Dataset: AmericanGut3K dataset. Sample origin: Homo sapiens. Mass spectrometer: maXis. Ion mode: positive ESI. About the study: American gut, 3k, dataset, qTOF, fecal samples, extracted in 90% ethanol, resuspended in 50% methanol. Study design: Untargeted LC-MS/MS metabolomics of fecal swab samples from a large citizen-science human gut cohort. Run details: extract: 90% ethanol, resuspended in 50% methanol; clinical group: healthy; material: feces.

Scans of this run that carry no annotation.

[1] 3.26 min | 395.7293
LOW ABUNDANCE: 178.114,232.128
LESS ABUNDANT: 90.062,144.078,177.112,188.103,210.116
ABUNDANT: 89.059,133.085,166.091

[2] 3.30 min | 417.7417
LOW ABUNDANCE: 232.130,254.141
LESS ABUNDANT: 144.078,177.113,188.105,210.117,221.139
ABUNDANT: 89.060,133.086,166.090

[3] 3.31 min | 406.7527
LOW ABUNDANCE: 134.088
LESS ABUNDANT: 80.055,102.068,124.081,155.099,199.124,221.138
ABUNDANT: 89.059,133.086,177.112

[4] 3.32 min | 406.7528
LOW ABUNDANCE: 111.071,134.091,221.138
LESS ABUNDANT: 80.055,102.068,124.080,155.100,177.112
ABUNDANT: 89.060,133.087

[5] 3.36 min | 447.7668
LESS ABUNDANT: 103.040,144.078,166.088,177.113,232.130,439.253
ABUNDANT: 89.059,133.086,188.104,210.116

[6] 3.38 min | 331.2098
LOW ABUNDANCE: 147.104,164.992,183.090,246.121,264.142,269.035,275.081,299.136
LESS ABUNDANT: 329.190
ABUNDANT: 331.208

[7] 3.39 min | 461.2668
LESS ABUNDANT: 144.078,166.091,177.112,188.103,210.117,221.139,232.129,265.168
ABUNDANT: 89.059,133.085

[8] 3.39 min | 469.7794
LESS ABUNDANT: 144.077,166.092,177.111,188.104,210.117,221.140,461.768
ABUNDANT: 89.059,133.087,461.268

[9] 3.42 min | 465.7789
LESS ABUNDANT: 87.043,103.037,173.078,177.114,184.100,221.138,463.255,464.223
ABUNDANT: 89.059,133.087

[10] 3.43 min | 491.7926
LESS ABUNDANT: 144.078,166.089,177.113,210.117,221.136,232.130,483.785
ABUNDANT: 89.059,133.085,483.283

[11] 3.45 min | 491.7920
LESS ABUNDANT: 188.105,232.129,483.274,483.783
ABUNDANT: 89.058,133.088,144.078,166.092,177.113,210.116

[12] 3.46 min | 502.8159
LESS ABUNDANT: 89.060,144.078,166.091,177.112,188.104,199.127,210.117,221.141
ABUNDANT: 133.086,501.261

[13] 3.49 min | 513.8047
LESS ABUNDANT: 166.089,188.105,210.117,221.138,505.293,506.304,513.797
ABUNDANT: 89.059,133.085,177.112

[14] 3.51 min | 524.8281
LESS ABUNDANT: 87.043,144.079,177.112,188.105,199.124,210.119,221.139
ABUNDANT: 89.059,133.085,523.271

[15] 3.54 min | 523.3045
LOW ABUNDANCE: 147.066,219.122
LESS ABUNDANT: 87.044,102.067,103.038,199.127,221.140
ABUNDANT: 89.059,133.085,177.112

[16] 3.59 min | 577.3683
LESS ABUNDANT: 166.088,177.113,210.117,221.139,254.143,568.853,571.836
ABUNDANT: 89.060,133.086,571.336

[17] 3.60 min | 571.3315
LESS ABUNDANT: 166.091,210.117,221.139,232.129,243.152,254.139,571.334
ABUNDANT: 89.059,133.085,177.112

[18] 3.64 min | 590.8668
LESS ABUNDANT: 87.042,155.100,166.091,199.126,210.116,221.138,589.322
ABUNDANT: 89.060,133.087,177.112

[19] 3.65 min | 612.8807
LESS ABUNDANT: 144.078,166.092,177.113,188.103,221.138,232.130,612.881
ABUNDANT: 89.059,133.086,611.325

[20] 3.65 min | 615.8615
LESS ABUNDANT: 166.091,177.113,188.104,221.139,232.130,254.141,276.154,612.889
ABUNDANT: 89.059,133.085

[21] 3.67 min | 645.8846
LESS ABUNDANT: 89.060,177.114,254.142,634.896,635.400,637.371,637.869,643.910
ABUNDANT: 133.085,645.884

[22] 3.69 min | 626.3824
LOW ABUNDANCE: 155.097,199.127,243.152,622.029
LESS ABUNDANT: 89.059,133.085,177.113,221.138,624.034
ABUNDANT: 623.033

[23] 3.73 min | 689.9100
LESS ABUNDANT: 89.058,133.086,144.075,177.113,265.161,678.919,681.904,687.435,687.930
ABUNDANT: 689.910

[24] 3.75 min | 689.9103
LESS ABUNDANT: 89.061,124.082,177.113,221.139,243.151,678.926,687.437,687.942
ABUNDANT: 133.086,689.911

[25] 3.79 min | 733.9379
LESS ABUNDANT: 133.084,144.076,303.177,622.033,725.430,725.931,731.458
ABUNDANT: 89.059,731.967,733.940

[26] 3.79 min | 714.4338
LESS ABUNDANT: 87.041,102.068,117.091,124.078,177.111,221.135,243.161,711.919
ABUNDANT: 89.059,133.085

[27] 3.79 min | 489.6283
LESS ABUNDANT: 87.043,102.067,166.091,177.114,188.105,199.125,221.138,414.344
ABUNDANT: 89.060,133.086

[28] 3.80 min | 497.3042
LESS ABUNDANT: 102.067,144.078,155.099,188.105,199.124,215.130,221.136
ABUNDANT: 89.059,133.086,177.112

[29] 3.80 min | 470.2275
LESS ABUNDANT: 89.060,133.083,213.102,215.131,284.130,346.150,468.218,468.311,470.227
ABUNDANT: 345.144

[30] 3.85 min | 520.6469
LESS ABUNDANT: 102.067,124.081,146.094,155.100,168.109,177.112,199.126,221.139
ABUNDANT: 89.059,133.086

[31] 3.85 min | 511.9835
LESS ABUNDANT: 80.054,124.079,155.101,166.090,210.116,221.137
ABUNDANT: 89.059,133.087,177.113,215.126

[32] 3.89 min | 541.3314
LESS ABUNDANT: 80.054,124.080,166.090,177.113,199.131,215.125,221.138,538.393
ABUNDANT: 89.059,133.086

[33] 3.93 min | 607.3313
LOW ABUNDANCE: 89.059,164.069,301.154,531.213,604.658,605.297,605.685
LESS ABUNDANT: 180.104,303.175
ABUNDANT: 607.328

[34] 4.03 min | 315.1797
LOW ABUNDANCE: 89.025,116.072,160.079,229.135,243.120,270.023,271.200,313.164
LESS ABUNDANT: 277.144
ABUNDANT: 315.180

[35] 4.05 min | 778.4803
LOW ABUNDANCE: 89.060,133.084,187.108,197.123,216.131,260.152,595.328
LESS ABUNDANT: 303.180
ABUNDANT: 215.128,778.475

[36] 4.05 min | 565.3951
LOW ABUNDANCE: 158.092,175.118,177.112,337.256,494.342,547.385,562.367,563.309,563.339
ABUNDANT: 565.394

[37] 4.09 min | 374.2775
LOW ABUNDANCE: 133.101,145.100,159.117,199.148,213.164,227.180,261.186
LESS ABUNDANT: 356.267,374.277
ABUNDANT: 355.263

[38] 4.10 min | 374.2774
LOW ABUNDANCE: 119.086,145.101,147.116,199.148,213.165,227.179,261.185
LESS ABUNDANT: 356.267,374.278
ABUNDANT: 355.264

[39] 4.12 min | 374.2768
LOW ABUNDANCE: 145.102,147.117,159.117,199.147,213.165,227.178,261.186
LESS ABUNDANT: 356.267,374.277
ABUNDANT: 355.263

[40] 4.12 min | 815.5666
LOW ABUNDANCE: 213.164
LESS ABUNDANT: 307.243,325.251,353.248,355.264,371.256,373.271,389.268,408.284
ABUNDANT: 407.281

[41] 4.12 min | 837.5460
LOW ABUNDANCE: 355.263,407.279,428.267,432.278,835.541,837.536
LESS ABUNDANT: 427.269,430.265,431.277
ABUNDANT: 429.262

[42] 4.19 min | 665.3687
LOW ABUNDANCE: 180.103,303.166,332.192,344.175,467.237,591.318,658.377
LESS ABUNDANT: 207.112,301.156
ABUNDANT: 665.372

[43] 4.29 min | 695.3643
LOW ABUNDANCE: 406.207,427.186,552.271
LESS ABUNDANT: 208.099,252.123,281.121,343.166,377.201,405.201
ABUNDANT: 280.118

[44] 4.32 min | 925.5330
LOW ABUNDANCE: 185.098,397.202,415.209,421.199,457.225,519.254
LESS ABUNDANT: 245.117,439.212,518.247
ABUNDANT: 517.243

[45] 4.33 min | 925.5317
LOW ABUNDANCE: 351.193,373.275,415.206,421.195,439.215,457.221,519.253
LESS ABUNDANT: 245.117,518.248
ABUNDANT: 517.243

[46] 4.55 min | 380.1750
LESS ABUNDANT: 85.064,171.081,177.130,273.193,319.148,321.163,344.257,362.286,380.178
ABUNDANT: 361.283

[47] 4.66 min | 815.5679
LOW ABUNDANCE: 213.164,245.154,337.253,799.571,815.567
LESS ABUNDANT: 356.268,371.259,374.278
ABUNDANT: 355.263,373.274

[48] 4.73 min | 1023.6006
LOW ABUNDANCE: 117.070,598.872
LESS ABUNDANT: 202.083,313.153,314.151,325.157,616.313,617.325,631.287
ABUNDANT: 615.312

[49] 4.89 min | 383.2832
LOW ABUNDANCE: 89.059,177.109,366.262,381.188
LESS ABUNDANT: 172.143,365.255
ABUNDANT: 171.138

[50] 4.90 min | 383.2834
LOW ABUNDANCE: 133.087,172.141,177.113,366.255,383.289
LESS ABUNDANT: 365.254
ABUNDANT: 171.138

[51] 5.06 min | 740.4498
LOW ABUNDANCE: 171.137,595.330,737.503
ABUNDANT: 740.448

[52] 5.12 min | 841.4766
LOW ABUNDANCE: 147.067,172.141,183.116,199.136,200.137,229.208,509.326,781.313,837.511
ABUNDANT: 841.480

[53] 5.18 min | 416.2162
LOW ABUNDANCE: 93.070,121.101,133.062,147.069,281.167,391.149,416.216
LESS ABUNDANT: 120.090,135.080
ABUNDANT: 119.085

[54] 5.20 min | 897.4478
LOW ABUNDANCE: 587.276
LESS ABUNDANT: 238.111,239.116,254.138,346.147,585.223,586.277
ABUNDANT: 253.133,345.145,585.270

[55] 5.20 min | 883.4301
LOW ABUNDANCE: 121.101,133.082,255.156
LESS ABUNDANT: 238.109,254.138,346.147,586.274
ABUNDANT: 253.133,345.143,585.269

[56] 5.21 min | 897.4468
LOW ABUNDANCE: 226.109,238.112,255.144,346.144,587.278
LESS ABUNDANT: 254.140,345.144,586.275
ABUNDANT: 253.134,585.272

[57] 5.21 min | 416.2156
LOW ABUNDANCE: 107.086,129.054,136.085,215.179,281.146,338.001,341.210
LESS ABUNDANT: 120.089,135.082
ABUNDANT: 119.086

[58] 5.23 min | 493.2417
LESS ABUNDANT: 139.113,143.087,165.088,206.098,223.157,405.292,433.224,435.235,444.150
ABUNDANT: 493.247

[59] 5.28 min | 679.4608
LOW ABUNDANCE: 79.058,89.059,199.151,357.147,559.270,560.260,619.334,677.293,677.385
ABUNDANT: 679.456

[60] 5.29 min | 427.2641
LOW ABUNDANCE: 105.073,198.056,216.067,254.249,365.201,425.264,427.264
LESS ABUNDANT: 286.246,408.254
ABUNDANT: 285.243
